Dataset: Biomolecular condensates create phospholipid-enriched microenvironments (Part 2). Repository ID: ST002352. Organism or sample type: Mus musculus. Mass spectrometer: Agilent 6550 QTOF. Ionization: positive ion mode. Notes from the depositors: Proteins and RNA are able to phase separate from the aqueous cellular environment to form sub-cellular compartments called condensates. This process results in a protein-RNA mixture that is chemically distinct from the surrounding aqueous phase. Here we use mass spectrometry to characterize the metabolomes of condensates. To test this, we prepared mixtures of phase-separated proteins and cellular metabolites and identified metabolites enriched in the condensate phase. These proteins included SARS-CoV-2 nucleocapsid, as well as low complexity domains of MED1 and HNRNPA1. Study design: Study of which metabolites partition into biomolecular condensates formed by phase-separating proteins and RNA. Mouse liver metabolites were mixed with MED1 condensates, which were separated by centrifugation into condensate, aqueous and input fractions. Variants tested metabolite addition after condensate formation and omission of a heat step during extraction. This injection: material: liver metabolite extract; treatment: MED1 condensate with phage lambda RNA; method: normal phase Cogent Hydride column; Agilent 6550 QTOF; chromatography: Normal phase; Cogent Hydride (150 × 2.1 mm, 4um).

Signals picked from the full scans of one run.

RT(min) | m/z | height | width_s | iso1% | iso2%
0.61 | 167.1 | 1.7e4 | 17 | - | -
0.61 | 304.2 | 1.7e4 | 8 | - | -
0.61 | 249.1 | 1.6e4 | 24 | - | -
0.61 | 191.1 | 1.6e4 | 17 | - | -
0.61 | 279.2 | 1.6e4 | 12 | - | -
0.61 | 444.4 | 1.5e4 | 10 | - | -
0.61 | 983.1 | 1.4e4 | 13 | - | -
0.61 | 224.1 | 1.2e4 | 4 | - | -
0.61 | 281.2 | 1.2e4 | 5 | - | -
0.61 | 342.2 | 1.1e4 | 42 | - | -
0.61 | 205.1 | 1.1e4 | 12 | - | -
0.61 | 64.0 | 1.1e4 | 8 | - | -
0.61 | 288.0 | 1.1e4 | 11 | - | -
0.61 | 365.3 | 1.0e4 | 7 | - | -
0.61 | 540.4 | 9.7e3 | 6 | - | -
0.61 | 325.0 | 9.2e3 | 6 | - | -
0.62 | 342.3 | 3.0e4 | 6 | - | -
0.62 | 109.1 | 1.9e4 | 6 | - | -
0.62 | 242.1 | 1.5e4 | 29 | - | -
0.62 | 142.1 | 1.3e4 | 43 | - | -
0.62 | 370.4 | 1.1e4 | 13 | - | -
0.62 | 259.1 | 1.1e4 | 12 | - | -
0.64 | 145.1 | 2.9e4 | 42 | - | -
0.64 | 316.2 | 2.7e4 | 6 | - | -
0.64 | 388.3 | 2.7e4 | 9 | - | -
0.64 | 230.1 | 2.4e4 | 42 | - | -
0.64 | 647.1 | 2.0e4 | 17 | - | -
0.64 | 173.1 | 1.8e4 | 41 | - | -
0.64 | 413.4 | 1.7e4 | 9 | - | -
0.64 | 440.4 | 1.0e4 | 8 | - | -
0.64 | 147.1 | 9.1e3 | 6 | - | -
0.64 | 157.1 | 9.0e3 | 23 | - | -
0.66 | 328.3 | 3.4e4 | 10 | - | -
0.66 | 360.3 | 3.1e4 | 7 | - | -
0.66 | 272.2 | 2.7e4 | 42 | - | -
0.66 | 174.1 | 2.0e4 | 24 | - | -
0.66 | 426.4 | 1.6e4 | 11 | - | -
0.66 | 153.1 | 1.3e4 | 16 | - | -
0.66 | 283.2 | 1.1e4 | 11 | - | -
0.66 | 102.1 | 1.1e4 | 21 | - | -
0.66 | 509.5 | 8.1e3 | 8 | - | -
0.67 | 281.2 | 1.9e4 | 9 | - | -
0.67 | 269.2 | 1.8e4 | 11 | - | -
0.67 | 567.0 | 1.3e4 | 12 | - | -
0.67 | 580.1 | 1.2e4 | 13 | - | -
0.67 | 580.1 | 1.0e4 | 14 | - | -
0.67 | 551.1 | 1.0e4 | 14 | - | -
0.67 | 179.1 | 9.9e3 | 5 | - | -
0.67 | 303.2 | 9.2e3 | 4 | - | -
0.67 | 321.3 | 7.9e3 | 8 | - | -
0.69 | 332.2 | 3.1e4 | 12 | - | -
0.69 | 125.1 | 2.8e4 | 19 | - | -
0.69 | 109.1 | 2.3e4 | 5 | - | -
0.69 | 399.3 | 2.0e4 | 24 | - | -
0.69 | 243.1 | 1.8e4 | 17 | - | -
0.69 | 187.1 | 1.8e4 | 41 | - | -
0.69 | 265.2 | 1.8e4 | 10 | - | -
0.69 | 244.1 | 1.3e4 | 18 | - | -
0.69 | 583.2 | 1.2e4 | 11 | - | -
0.69 | 221.2 | 1.1e4 | 6 | - | -
0.69 | 331.1 | 1.1e4 | 14 | - | -
0.69 | 454.4 | 1.1e4 | 25 | - | -
0.71 | 181.1 | 3.6e4 | 16 | - | -
0.71 | 418.1 | 2.7e4 | 15 | - | -
0.71 | 202.1 | 2.6e4 | 17 | - | -
0.71 | 339.3 | 2.6e4 | 9 | - | -
0.71 | 444.4 | 1.4e4 | 14 | - | -
0.71 | 348.2 | 1.1e4 | 16 | - | -
0.71 | 114.1 | 1.1e4 | 23 | - | -
0.71 | 143.1 | 9.4e3 | 21 | - | -
0.72 | 300.3 | 3.9e4 | 20 | - | -
0.72 | 199.2 | 3.6e4 | 43 | - | -
0.72 | 316.3 | 3.2e4 | 18 | - | -
0.72 | 200.1 | 2.0e4 | 42 | - | -
0.72 | 279.2 | 1.8e4 | 13 | - | -
0.72 | 151.1 | 1.3e4 | 41 | - | -
0.72 | 207.1 | 1.3e4 | 21 | - | -
0.72 | 309.2 | 1.2e4 | 17 | - | -
0.72 | 101.1 | 9.7e3 | 15 | - | -
0.72 | 372.3 | 9.5e3 | 8 | - | -
0.74 | 339.3 | 3.9e4 | 42 | - | -
0.74 | 328.3 | 3.8e4 | 13 | - | -
0.74 | 270.2 | 2.5e4 | 19 | - | -
0.74 | 279.2 | 2.0e4 | 43 | - | -
0.74 | 298.2 | 1.8e4 | 15 | - | -
0.74 | 256.2 | 1.5e4 | 23 | - | -
0.74 | 216.1 | 1.3e4 | 23 | - | -
0.74 | 186.1 | 1.1e4 | 37 | - | -
0.74 | 135.1 | 9.6e3 | 14 | - | -
0.76 | 242.2 | 2.2e4 | 38 | - | -
0.76 | 156.1 | 2.0e4 | 40 | - | -
0.76 | 265.2 | 1.9e4 | 10 | - | -
0.76 | 155.1 | 1.7e4 | 17 | - | -
0.76 | 697.3 | 1.3e4 | 14 | - | -
0.76 | 238.1 | 1.1e4 | 27 | - | -
0.76 | 316.1 | 1.1e4 | 15 | - | -
0.76 | 281.1 | 9.6e3 | 15 | - | -
0.77 | 86.1 | 2.5e4 | 42 | - | -
0.77 | 168.1 | 1.3e4 | 37 | - | -
0.77 | 333.1 | 1.2e4 | 18 | - | -
0.77 | 203.1 | 1.0e4 | 30 | - | -
0.77 | 277.2 | 9.5e3 | 9 | - | -
0.77 | 114.1 | 9.2e3 | 13 | - | -
0.79 | 185.2 | 2.2e4 | 43 | - | -
0.79 | 399.3 | 1.1e4 | 21 | - | -
0.79 | 254.2 | 8.9e3 | 13 | - | -
0.81 | 901.2 | 3.7e4 | 18 | 34 | -
0.81 | 371.1 | 2.5e4 | 17 | - | -
0.81 | 189.1 | 2.3e4 | 16 | - | -
0.82 | 388.3 | 3.3e4 | 8 | - | -
0.82 | 251.2 | 2.4e4 | 17 | - | -
0.82 | 255.2 | 2.0e4 | 18 | - | -
0.82 | 930.2 | 1.9e4 | 18 | - | -
0.82 | 412.4 | 1.8e4 | 38 | - | -
0.82 | 151.1 | 1.4e4 | 22 | - | -
0.82 | 295.2 | 1.4e4 | 23 | - | -
0.82 | 323.2 | 1.4e4 | 17 | - | -
0.82 | 467.4 | 1.3e4 | 24 | - | -
0.82 | 440.4 | 1.2e4 | 17 | - | -
0.82 | 334.2 | 1.2e4 | 21 | - | -
0.82 | 319.2 | 8.1e3 | 10 | - | -
0.84 | 346.3 | 3.7e4 | 18 | - | -
0.84 | 332.2 | 3.5e4 | 9 | - | -
0.84 | 360.3 | 3.4e4 | 11 | - | -
0.84 | 137.1 | 2.2e4 | 20 | - | -
0.84 | 270.2 | 1.8e4 | 25 | - | -
0.84 | 234.1 | 1.2e4 | 26 | - | -
0.84 | 481.4 | 1.1e4 | 26 | - | -
0.84 | 173.1 | 9.6e3 | 25 | - | -
0.84 | 196.1 | 8.9e3 | 12 | - | -
0.85 | 216.2 | 2.5e4 | 20 | - | -
0.85 | 295.2 | 2.1e4 | 29 | - | -
0.85 | 376.3 | 1.3e4 | 18 | - | -
0.87 | 286.2 | 3.8e4 | 21 | - | -
0.87 | 281.2 | 2.2e4 | 23 | - | -
0.87 | 544.3 | 1.6e4 | 11 | - | -
0.89 | 316.2 | 3.8e4 | 8 | - | -
0.89 | 335.1 | 2.8e4 | 23 | 37 | -
0.89 | 386.3 | 1.3e4 | 20 | - | -
0.89 | 703.2 | 1.2e4 | 6 | - | -
0.89 | 331.2 | 1.0e4 | 12 | - | -
0.91 | 674.3 | 2.8e4 | 11 | 38 | -
0.91 | 675.2 | 1.9e4 | 10 | - | -
0.91 | 453.4 | 1.8e4 | 41 | - | -
0.91 | 689.2 | 1.6e4 | 9 | - | -
0.91 | 458.4 | 1.5e4 | 43 | - | -
0.91 | 365.3 | 1.3e4 | 30 | - | -
0.91 | 485.3 | 1.1e4 | 8 | - | -
0.91 | 350.3 | 1.1e4 | 40 | - | -
0.91 | 364.3 | 9.6e3 | 7 | - | -
0.92 | 386.3 | 3.3e4 | 9 | - | -
0.92 | 270.2 | 2.5e4 | 23 | - | -
0.92 | 413.4 | 2.0e4 | 16 | - | -
0.92 | 433.2 | 1.7e4 | 41 | - | -
0.92 | 632.2 | 1.7e4 | 10 | - | -
0.92 | 408.4 | 1.6e4 | 41 | - | -
0.92 | 303.2 | 1.1e4 | 29 | - | -
0.92 | 330.2 | 1.1e4 | 41 | - | -
0.94 | 181.1 | 3.5e4 | 7 | - | -
0.94 | 381.3 | 3.5e4 | 43 | 29 | -
0.94 | 230.2 | 3.2e4 | 43 | - | -
0.94 | 399.3 | 2.4e4 | 9 | - | -
0.94 | 325.2 | 2.3e4 | 43 | - | -
0.94 | 335.2 | 1.5e4 | 8 | - | -
0.94 | 423.4 | 1.5e4 | 43 | - | -
0.94 | 456.4 | 1.3e4 | 44 | - | -
0.94 | 127.1 | 1.1e4 | 40 | - | -
0.94 | 107.1 | 1.1e4 | 32 | - | -
0.94 | 523.5 | 1.0e4 | 25 | - | -
0.94 | 451.4 | 1.0e4 | 14 | - | -
0.94 | 345.3 | 9.8e3 | 26 | - | -
0.95 | 316.2 | 3.9e4 | 15 | - | -
0.95 | 353.3 | 3.9e4 | 29 | 31 | -
0.95 | 411.4 | 2.7e4 | 43 | - | -
0.95 | 425.4 | 2.3e4 | 42 | - | -
0.95 | 137.1 | 2.3e4 | 6 | - | -
0.95 | 425.4 | 2.0e4 | 43 | - | -
0.95 | 111.1 | 1.6e4 | 42 | - | -
0.95 | 244.2 | 1.5e4 | 42 | - | -
0.95 | 695.4 | 1.5e4 | 11 | - | -
0.95 | 323.2 | 1.4e4 | 24 | - | -
0.95 | 348.2 | 1.4e4 | 8 | - | -
0.95 | 380.3 | 1.3e4 | 30 | - | -
0.95 | 372.3 | 1.3e4 | 44 | - | -
0.95 | 373.3 | 1.2e4 | 42 | - | -
0.95 | 135.1 | 1.2e4 | 10 | - | -
0.95 | 195.1 | 1.1e4 | 41 | - | -
0.95 | 467.4 | 1.1e4 | 13 | - | -
0.95 | 469.4 | 1.1e4 | 26 | - | -
0.95 | 368.3 | 1.0e4 | 42 | - | -
0.95 | 351.3 | 9.9e3 | 43 | - | -
0.97 | 369.3 | 3.7e4 | 43 | 35 | -
0.97 | 253.2 | 3.6e4 | 42 | - | -
0.97 | 272.2 | 3.4e4 | 37 | - | -
0.97 | 367.3 | 3.4e4 | 35 | 27 | -
0.97 | 301.2 | 3.4e4 | 42 | - | -
0.97 | 397.4 | 3.0e4 | 43 | 33 | -
0.97 | 229.2 | 2.9e4 | 43 | - | -
0.97 | 400.3 | 2.8e4 | 23 | - | -
0.97 | 267.2 | 2.8e4 | 42 | - | -
